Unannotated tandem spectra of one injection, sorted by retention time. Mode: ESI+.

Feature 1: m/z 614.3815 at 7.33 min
138.055 = 92, 168.066 = 52, 186.075 = 37, 204.086 = 59, 264.269 = 100, 265.270 = 19, 366.137 = 35, 502.496 = 33, 520.508 = 73, 521.510 = 31

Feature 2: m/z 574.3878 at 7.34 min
99.079 = 5, 181.085 = 7, 184.073 = 100, 185.078 = 9, 199.037 = 5, 231.212 = 5, 373.028 = 6, 501.176 = 5, 522.021 = 6, 574.390 = 12

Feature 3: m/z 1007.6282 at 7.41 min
184.074 = 16, 341.303 = 25, 342.307 = 7, 421.266 = 8, 464.315 = 17, 482.323 = 100, 483.325 = 18, 524.366 = 62, 525.369 = 15, 526.282 = 11

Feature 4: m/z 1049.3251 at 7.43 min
184.071 = 8, 385.172 = 8, 524.369 = 100, 525.375 = 24, 526.379 = 7, 527.308 = 7, 546.347 = 33, 792.574 = 7, 1047.732 = 95, 1049.315 = 7

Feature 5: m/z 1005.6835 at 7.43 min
125.095 = 4, 184.076 = 8, 366.137 = 4, 482.330 = 15, 524.368 = 100, 525.369 = 23, 526.369 = 8, 546.352 = 15, 682.633 = 4, 768.576 = 4

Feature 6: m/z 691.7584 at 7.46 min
184.073 = 100, 185.074 = 9, 325.246 = 9, 382.270 = 16, 410.339 = 23, 438.329 = 31, 549.487 = 10, 551.495 = 19, 585.399 = 16, 691.748 = 22

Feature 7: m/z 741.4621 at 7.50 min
120.081 = 17, 184.073 = 100, 185.074 = 3, 279.169 = 20, 320.107 = 11, 338.117 = 7, 469.209 = 3, 600.506 = 2, 603.534 = 14, 604.539 = 3

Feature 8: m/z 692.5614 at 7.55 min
107.088 = 3, 184.074 = 100, 240.142 = 3, 264.270 = 4, 339.270 = 3, 382.269 = 3, 509.757 = 3, 517.797 = 3, 551.504 = 12, 552.497 = 4

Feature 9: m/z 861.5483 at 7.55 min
184.072 = 40, 264.270 = 38, 282.278 = 11, 520.508 = 27, 521.510 = 15, 572.367 = 9, 599.505 = 13, 601.517 = 100, 602.524 = 28, 603.532 = 23

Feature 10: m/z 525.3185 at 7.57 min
97.102 = 10, 98.985 = 15, 104.109 = 12, 155.008 = 14, 184.073 = 63, 339.290 = 13, 340.288 = 13, 341.300 = 56, 353.303 = 100, 354.321 = 11

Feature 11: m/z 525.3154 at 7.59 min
109.104 = 12, 155.009 = 30, 173.026 = 13, 184.073 = 43, 339.293 = 10, 340.276 = 11, 341.302 = 44, 342.313 = 11, 353.305 = 100, 354.298 = 18

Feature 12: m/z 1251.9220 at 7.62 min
184.074 = 25, 185.076 = 7, 466.325 = 12, 510.388 = 15, 511.388 = 6, 786.598 = 100, 787.603 = 50, 788.605 = 13, 808.576 = 7, 1249.724 = 15

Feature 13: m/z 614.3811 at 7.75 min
138.055 = 100, 168.065 = 63, 186.074 = 29, 204.086 = 67, 264.267 = 93, 265.272 = 16, 366.139 = 28, 502.497 = 18, 520.508 = 68, 521.518 = 22

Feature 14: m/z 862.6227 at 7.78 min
184.072 = 72, 264.269 = 24, 520.508 = 51, 521.520 = 14, 599.507 = 18, 601.518 = 100, 602.519 = 57, 603.530 = 16, 605.545 = 16, 844.624 = 13

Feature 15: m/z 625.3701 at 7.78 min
121.027 = 16, 168.064 = 16, 186.077 = 15, 264.267 = 100, 265.269 = 26, 366.156 = 16, 407.142 = 12, 497.256 = 13, 502.492 = 12, 617.391 = 11

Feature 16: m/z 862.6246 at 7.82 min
184.073 = 59, 264.266 = 35, 520.499 = 23, 521.514 = 18, 601.515 = 100, 602.528 = 52, 603.522 = 24, 604.530 = 17, 844.615 = 14, 862.630 = 12

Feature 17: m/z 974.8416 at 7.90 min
264.276 = 7, 366.138 = 10, 612.592 = 7, 630.619 = 100, 631.622 = 44, 632.630 = 13, 648.628 = 22, 954.721 = 33, 955.721 = 34, 973.154 = 10

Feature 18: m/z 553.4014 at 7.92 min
138.058 = 13, 181.097 = 100, 182.095 = 13, 219.173 = 12, 237.159 = 90, 238.167 = 12, 259.165 = 12, 329.152 = 19, 378.406 = 10, 385.209 = 17

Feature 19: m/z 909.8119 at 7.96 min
445.195 = 5, 508.413 = 5, 608.368 = 6, 628.538 = 8, 649.511 = 5, 653.560 = 5, 779.888 = 5, 842.011 = 6, 907.526 = 11, 909.811 = 100

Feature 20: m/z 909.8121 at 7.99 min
129.068 = 14, 283.037 = 13, 629.536 = 14, 629.909 = 14, 649.520 = 13, 650.530 = 17, 768.536 = 13, 907.185 = 14, 907.537 = 22, 909.811 = 100

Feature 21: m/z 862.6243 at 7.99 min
184.073 = 78, 264.265 = 43, 502.498 = 14, 520.508 = 49, 521.511 = 31, 540.535 = 15, 601.518 = 100, 602.515 = 44, 603.532 = 34, 604.539 = 18

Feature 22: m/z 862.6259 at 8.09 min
184.073 = 100, 264.272 = 28, 282.277 = 16, 287.150 = 11, 520.504 = 29, 601.516 = 93, 602.520 = 42, 603.524 = 33, 604.536 = 18, 799.542 = 11

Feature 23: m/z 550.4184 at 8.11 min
86.097 = 5, 104.105 = 22, 124.996 = 5, 132.102 = 5, 184.073 = 100, 235.131 = 6, 378.407 = 21, 396.420 = 5, 449.332 = 5, 550.419 = 16

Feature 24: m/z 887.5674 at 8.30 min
184.071 = 36, 283.015 = 8, 339.286 = 13, 341.303 = 32, 362.275 = 8, 625.514 = 16, 626.523 = 10, 627.535 = 100, 628.533 = 48, 629.547 = 12

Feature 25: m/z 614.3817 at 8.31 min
138.055 = 84, 168.065 = 32, 186.077 = 15, 204.085 = 39, 264.268 = 100, 265.271 = 19, 366.138 = 25, 502.495 = 22, 520.508 = 64, 521.509 = 22

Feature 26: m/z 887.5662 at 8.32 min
184.072 = 24, 283.016 = 12, 339.280 = 8, 341.302 = 36, 342.308 = 9, 625.527 = 11, 626.520 = 14, 627.529 = 100, 628.544 = 28, 629.538 = 13

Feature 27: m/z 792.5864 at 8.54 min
146.981 = 7, 184.073 = 100, 185.076 = 6, 587.539 = 4, 605.550 = 3, 609.521 = 4, 733.513 = 20, 734.517 = 7, 735.526 = 10, 792.586 = 18

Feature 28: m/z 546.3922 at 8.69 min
99.104 = 7, 109.099 = 13, 124.015 = 7, 155.007 = 7, 184.074 = 8, 374.377 = 100, 375.381 = 22, 392.389 = 45, 392.432 = 8, 546.390 = 22

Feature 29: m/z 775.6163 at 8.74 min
184.073 = 100, 185.076 = 10, 389.302 = 3, 771.609 = 9, 772.619 = 35, 773.622 = 24, 775.620 = 3

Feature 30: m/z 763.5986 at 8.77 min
184.073 = 100, 185.076 = 9, 186.077 = 2, 707.501 = 5, 759.573 = 6, 760.582 = 38, 761.587 = 27, 763.601 = 3

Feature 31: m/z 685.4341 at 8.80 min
109.066 = 2, 139.070 = 2, 184.073 = 100, 221.159 = 2, 227.980 = 2, 277.150 = 2, 325.275 = 2, 341.169 = 3, 497.270 = 2, 685.434 = 59

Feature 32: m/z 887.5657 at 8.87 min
184.072 = 89, 267.265 = 10, 283.019 = 17, 341.300 = 23, 344.306 = 13, 395.312 = 12, 625.519 = 13, 627.532 = 100, 628.537 = 19, 629.550 = 14

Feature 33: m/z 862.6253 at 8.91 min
184.071 = 100, 264.267 = 21, 265.277 = 16, 283.284 = 12, 520.504 = 32, 521.524 = 16, 601.521 = 11, 602.521 = 21, 603.531 = 11, 860.617 = 16

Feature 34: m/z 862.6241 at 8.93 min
104.115 = 6, 184.073 = 100, 264.268 = 18, 265.269 = 6, 520.510 = 11, 601.518 = 26, 603.537 = 8, 859.596 = 7, 860.611 = 11, 862.628 = 13

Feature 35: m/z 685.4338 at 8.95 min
81.069 = 3, 125.002 = 4, 184.073 = 41, 265.252 = 3, 339.288 = 4, 495.249 = 2, 553.334 = 4, 608.386 = 4, 609.404 = 2, 685.435 = 100

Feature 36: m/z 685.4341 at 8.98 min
125.004 = 3, 138.056 = 5, 184.073 = 87, 221.115 = 3, 264.261 = 4, 547.473 = 3, 551.335 = 3, 553.338 = 5, 641.376 = 3, 685.436 = 100

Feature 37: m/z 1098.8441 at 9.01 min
184.070 = 22, 741.548 = 21, 766.567 = 100, 767.572 = 56, 768.591 = 35, 769.592 = 14, 770.593 = 13, 782.576 = 28, 792.593 = 19, 794.603 = 14

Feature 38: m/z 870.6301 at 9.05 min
146.982 = 8, 184.072 = 100, 687.558 = 7, 689.582 = 5, 810.544 = 5, 811.557 = 21, 812.565 = 11, 813.571 = 6, 868.606 = 6, 870.636 = 30

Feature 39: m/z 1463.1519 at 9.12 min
184.071 = 63, 703.577 = 93, 704.578 = 53, 719.578 = 26, 725.554 = 36, 758.569 = 24, 1461.111 = 30, 1461.175 = 32, 1463.146 = 96, 1463.169 = 100

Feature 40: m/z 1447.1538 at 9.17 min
184.072 = 31, 703.577 = 100, 704.573 = 37, 705.582 = 18, 725.554 = 8, 726.543 = 8, 744.578 = 7, 1406.142 = 5, 1407.140 = 6, 1447.155 = 30

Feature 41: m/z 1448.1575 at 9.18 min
184.072 = 24, 703.575 = 100, 704.502 = 4, 704.576 = 29, 705.562 = 8, 725.573 = 8, 727.566 = 3, 748.585 = 4, 1406.166 = 4, 1448.166 = 13

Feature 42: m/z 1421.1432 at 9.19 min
184.073 = 63, 703.575 = 100, 704.580 = 26, 705.592 = 19, 718.566 = 10, 720.595 = 12, 726.533 = 9, 1406.130 = 16, 1407.160 = 13, 1421.140 = 39

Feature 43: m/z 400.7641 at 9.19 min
104.110 = 9, 135.116 = 8, 184.073 = 100, 185.077 = 9, 213.936 = 8, 221.086 = 11, 255.998 = 10, 273.993 = 10, 278.110 = 7, 349.716 = 8

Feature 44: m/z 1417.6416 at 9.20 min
703.575 = 100, 703.682 = 7, 704.571 = 25, 705.571 = 14, 725.531 = 5, 815.677 = 5, 832.581 = 6, 1406.155 = 20, 1407.152 = 30, 1409.158 = 9

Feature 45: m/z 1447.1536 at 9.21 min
184.073 = 24, 703.572 = 100, 704.579 = 44, 705.590 = 8, 725.560 = 22, 744.578 = 6, 1406.166 = 5, 1428.175 = 5, 1429.113 = 5, 1447.163 = 16

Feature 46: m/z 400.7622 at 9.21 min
95.090 = 8, 111.047 = 8, 184.074 = 100, 185.078 = 10, 214.935 = 12, 252.975 = 9, 258.009 = 8, 293.154 = 8, 370.243 = 10, 380.248 = 10

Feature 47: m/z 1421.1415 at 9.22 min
184.072 = 38, 703.576 = 100, 704.577 = 40, 705.583 = 17, 718.593 = 13, 726.551 = 14, 1406.139 = 22, 1407.133 = 15, 1408.159 = 22, 1421.139 = 60

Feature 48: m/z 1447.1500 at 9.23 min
184.073 = 25, 703.574 = 100, 704.576 = 39, 705.578 = 6, 725.549 = 8, 726.546 = 14, 727.560 = 6, 744.605 = 6, 1406.157 = 6, 1447.155 = 34

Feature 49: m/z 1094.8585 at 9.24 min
184.073 = 38, 703.571 = 49, 704.576 = 39, 705.570 = 12, 718.583 = 7, 725.555 = 100, 726.558 = 27, 727.556 = 11, 742.560 = 9, 766.590 = 8

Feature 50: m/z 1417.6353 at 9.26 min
184.068 = 8, 703.573 = 100, 704.569 = 18, 705.590 = 9, 718.573 = 6, 760.589 = 10, 828.601 = 4, 1262.555 = 5, 1406.152 = 15, 1407.163 = 26

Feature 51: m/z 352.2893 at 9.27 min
86.097 = 8, 109.100 = 3, 125.001 = 18, 143.007 = 4, 184.073 = 100, 185.075 = 9, 236.232 = 3, 256.256 = 5, 264.269 = 58, 265.270 = 12

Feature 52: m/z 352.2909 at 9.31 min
86.097 = 9, 93.067 = 2, 98.975 = 2, 104.108 = 4, 125.000 = 4, 184.073 = 100, 185.072 = 4, 264.267 = 72, 265.270 = 16, 266.271 = 3

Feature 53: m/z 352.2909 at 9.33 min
86.096 = 3, 124.999 = 8, 184.073 = 100, 185.076 = 6, 256.263 = 5, 264.268 = 47, 265.271 = 11

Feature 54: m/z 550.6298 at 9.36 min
165.098 = 6, 167.033 = 5, 190.999 = 5, 376.396 = 21, 377.399 = 10, 394.402 = 10, 505.255 = 5, 547.409 = 6, 548.407 = 6, 550.626 = 100

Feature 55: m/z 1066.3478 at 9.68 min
184.072 = 56, 703.579 = 100, 704.573 = 46, 705.575 = 14, 725.568 = 43, 766.556 = 15, 794.611 = 12, 796.629 = 10, 807.555 = 16, 818.600 = 15

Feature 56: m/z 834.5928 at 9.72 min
146.982 = 8, 184.072 = 100, 236.236 = 32, 264.268 = 43, 474.464 = 13, 492.474 = 59, 493.481 = 18, 816.577 = 11, 832.580 = 13, 834.594 = 8

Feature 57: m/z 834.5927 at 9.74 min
184.073 = 100, 236.234 = 20, 264.267 = 47, 282.279 = 10, 474.470 = 11, 492.475 = 100, 493.477 = 28, 816.584 = 12, 817.580 = 10, 832.578 = 18

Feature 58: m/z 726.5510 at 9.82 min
184.073 = 43, 337.274 = 31, 361.273 = 89, 362.276 = 29, 364.260 = 31, 542.489 = 100, 543.492 = 30, 666.481 = 89, 667.486 = 33, 726.558 = 18

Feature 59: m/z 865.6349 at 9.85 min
124.999 = 4, 184.072 = 100, 186.080 = 4, 264.267 = 16, 265.276 = 4, 281.268 = 3, 520.501 = 5, 521.510 = 4, 522.512 = 4, 865.646 = 18

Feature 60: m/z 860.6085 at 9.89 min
184.073 = 100, 185.078 = 6, 262.251 = 28, 263.257 = 6, 500.484 = 6, 518.495 = 25, 519.497 = 10, 842.586 = 5, 858.603 = 12, 860.607 = 8

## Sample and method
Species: Homo sapiens
Acquired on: maXis
Preparation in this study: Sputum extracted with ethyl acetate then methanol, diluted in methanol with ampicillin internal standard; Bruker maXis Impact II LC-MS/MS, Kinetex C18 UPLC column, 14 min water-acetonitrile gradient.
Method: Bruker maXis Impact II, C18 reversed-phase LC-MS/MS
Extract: ethyl acetate and methanol
Material: sputum
Clinical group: cystic fibrosis
Dataset: Longitudinal CF Sputum Samples
Repository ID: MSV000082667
